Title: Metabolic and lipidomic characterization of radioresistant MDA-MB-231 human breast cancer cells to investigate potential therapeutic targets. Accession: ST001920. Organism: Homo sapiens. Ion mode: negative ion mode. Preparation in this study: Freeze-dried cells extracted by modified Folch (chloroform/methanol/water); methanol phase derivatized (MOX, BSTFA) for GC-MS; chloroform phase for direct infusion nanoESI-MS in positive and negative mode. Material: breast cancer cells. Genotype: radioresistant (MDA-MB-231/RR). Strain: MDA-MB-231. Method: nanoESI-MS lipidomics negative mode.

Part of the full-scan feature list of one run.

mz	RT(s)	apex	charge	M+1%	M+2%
567.4	114	4.0e3	-	-	-
580.9	114	3.4e3	-	-	-
583.6	114	6.0e3	-	-	-
861.6	114	3.4e3	-	-	-
810.4	114	3.2e3	1	67	-
807.7	114	6.1e3	-	-	-
759.1	114	3.6e3	-	-	-
576.9	114	3.6e3	-	-	-
721.6	114	3.1e3	-	-	-
775.7	114	2.6e3	-	-	-
484.4	114	2.6e3	-	-	-
578.4	114	5.0e3	-	-	-
604.8	114	2.8e3	-	-	-
591.4	114	2.7e3	-	-	-
1012.5	114	2.5e3	1	69	-
631.2	114	3.7e3	-	-	-
1066.3	114	3.2e3	-	-	-
1064.5	114	3.0e3	-	-	-
816.4	114	2.6e3	1	69	-
612.2	114	5.6e3	-	-	-
640.1	114	2.7e3	-	-	-
566.7	114	4.3e3	-	-	-
836.6	114	3.2e3	-	-	-
889.6	114	3.0e3	-	-	-
579.4	114	2.6e3	-	-	-
592.1	114	4.7e3	-	-	-
632.8	114	4.2e3	-	-	-
1067.5	114	3.5e3	-	-	-
631.5	114	2.9e3	-	-	-
818.4	115	5.0e3	1	75	-
596.4	115	4.4e3	-	-	-
558.2	115	4.2e3	-	-	-
632.2	115	4.0e3	-	-	-
758.1	115	4.0e3	-	-	-
1012.4	115	2.8e3	-	-	-
618.9	115	2.7e3	-	-	-
718.6	115	5.5e3	-	-	-
568.3	115	4.6e3	-	-	-
550.2	115	3.3e3	-	-	-
819.5	115	4.4e3	-	-	-
607.7	115	3.8e3	-	-	-
887.6	115	5.0e3	-	-	-
631.1	115	3.5e3	-	-	-
844.4	115	3.1e3	-	-	-
865.4	115	2.7e3	-	-	-
533.2	116	3.2e3	-	-	-
832.1	116	3.0e3	-	-	-
639.5	116	2.9e3	-	-	-
746.5	116	2.6e3	-	-	-
806.2	116	2.9e3	-	-	-
721.5	116	3.0e3	-	-	-
745.6	116	2.8e3	-	-	-
533.3	116	2.6e3	-	-	-
809.8	116	3.7e3	-	-	-
809.8	116	3.1e3	-	-	-
820.5	116	2.6e3	-	-	-
808.2	116	5.4e3	-	-	-
550.1	116	4.3e3	-	-	-
614.2	116	4.1e3	-	-	-
606.1	116	3.7e3	-	-	-
722.6	116	3.6e3	-	-	-
537.8	116	5.2e3	-	-	-
1042.6	116	2.9e3	-	-	-
733.6	116	2.8e3	-	-	-
630.4	116	2.8e3	-	-	-
566.9	116	4.3e3	-	-	-
835.7	116	4.1e3	-	-	-
615.9	116	4.7e3	-	-	-
748.6	117	5.2e3	1	66	-
719.6	117	4.0e3	-	-	-
596.8	117	2.7e3	-	-	-
640.1	117	2.6e3	-	-	-
511.2	117	4.3e3	-	-	-
633.3	117	3.6e3	-	-	-
612.5	117	4.8e3	-	-	-
790.5	117	3.9e3	-	-	-
1040.8	117	3.6e3	-	-	-
883.5	117	2.5e3	-	-	-
758.6	117	2.5e3	-	-	-
576.3	117	4.0e3	-	-	-
775.6	117	3.7e3	-	-	-
819.4	117	3.6e3	-	-	-
1067.7	117	3.5e3	-	-	-
806.0	117	3.4e3	-	-	-
831.5	117	3.3e3	-	-	-
666.1	117	2.7e3	-	-	-
861.5	117	3.4e3	-	-	-
810.6	117	3.0e3	-	-	-
888.0	117	2.8e3	-	-	-
766.7	117	2.9e3	-	-	-
833.5	117	2.8e3	-	-	-
832.6	117	2.8e3	-	-	-
719.6	117	4.8e3	-	-	-
637.2	117	2.7e3	-	-	-
584.0	118	6.6e3	-	-	-
718.5	118	4.2e3	-	-	-
580.7	118	3.4e3	-	-	-
809.2	118	3.4e3	-	-	-
1066.5	118	3.3e3	-	-	-
820.5	118	2.8e3	-	-	-
792.6	118	2.7e3	-	-	-
761.0	118	4.7e3	-	-	-
634.2	118	2.6e3	-	-	-
742.6	118	2.5e3	-	-	-
607.3	118	5.0e3	-	-	-
539.4	118	4.2e3	-	-	-
1064.4	118	3.1e3	-	-	-
887.6	118	5.8e3	-	-	-
567.1	118	5.1e3	-	-	-
577.3	118	2.9e3	-	-	-
764.6	118	2.7e3	-	-	-
721.7	118	3.6e3	-	-	-
578.6	118	3.0e3	-	-	-
593.9	118	6.0e3	-	-	-
609.6	118	5.2e3	-	-	-
865.5	119	2.8e3	1	71	-
596.6	119	3.0e3	-	-	-
832.2	119	2.8e3	-	-	-
1052.3	119	2.7e3	-	-	-
552.6	119	2.5e3	-	-	-
